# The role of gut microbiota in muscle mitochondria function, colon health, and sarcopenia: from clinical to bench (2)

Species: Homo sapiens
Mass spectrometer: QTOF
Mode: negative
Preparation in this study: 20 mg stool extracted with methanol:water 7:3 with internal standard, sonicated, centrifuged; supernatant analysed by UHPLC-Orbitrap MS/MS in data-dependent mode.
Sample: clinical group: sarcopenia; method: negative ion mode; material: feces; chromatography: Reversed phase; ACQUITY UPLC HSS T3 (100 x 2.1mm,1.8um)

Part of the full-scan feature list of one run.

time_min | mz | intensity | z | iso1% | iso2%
6.86 | 172.883 | 3.6e2 | - | - | -
6.86 | 497.295 | 3.1e2 | - | - | -
6.87 | 491.299 | 4.6e2 | - | - | -
6.88 | 407.279 | 1.3e3 | 1 | 27 | -
6.88 | 437.291 | 4.1e2 | - | - | -
6.88 | 393.227 | 3.6e2 | - | - | -
6.88 | 437.253 | 3.1e2 | - | - | -
6.90 | 110.984 | 3.7e2 | - | - | -
6.90 | 311.185 | 3.5e2 | - | - | -
6.91 | 467.276 | 4.4e2 | - | - | -
6.91 | 496.026 | 2.9e2 | - | - | -
6.91 | 513.339 | 2.6e2 | - | - | -
6.91 | 187.135 | 5.3e2 | - | - | -
6.92 | 479.300 | 1.3e3 | 1 | 27 | -
6.92 | 537.287 | 3.5e2 | - | - | -
6.92 | 983.990 | 3.5e2 | - | - | -
6.92 | 155.865 | 3.0e2 | - | - | -
6.93 | 149.061 | 4.1e2 | - | - | -
6.93 | 263.164 | 3.7e2 | - | - | -
6.93 | 134.870 | 3.5e2 | - | - | -
6.93 | 421.258 | 3.2e2 | - | - | -
6.94 | 509.193 | 1.0e3 | - | - | -
6.94 | 572.184 | 9.2e2 | - | - | -
6.94 | 538.326 | 4.1e2 | - | - | -
6.94 | 635.178 | 3.6e2 | - | - | -
6.95 | 569.208 | 8.7e2 | - | - | -
6.95 | 557.351 | 3.0e2 | - | - | -
6.95 | 718.354 | 2.9e2 | 2 | 133 | -
6.96 | 448.305 | 6.3e2 | - | - | -
6.96 | 707.866 | 4.0e2 | - | - | -
6.96 | 571.167 | 3.2e2 | - | - | -
6.96 | 937.566 | 6.8e2 | 1 | 60 | -
6.96 | 360.144 | 6.1e2 | - | - | -
6.96 | 297.149 | 4.7e2 | - | - | -
6.96 | 501.298 | 4.0e2 | - | - | -
6.97 | 494.226 | 1.1e3 | 1 | 38 | -
6.97 | 465.319 | 9.3e2 | - | - | -
6.97 | 528.317 | 4.2e2 | - | - | -
6.98 | 591.189 | 5.8e2 | - | - | -
6.98 | 377.232 | 5.0e2 | - | - | -
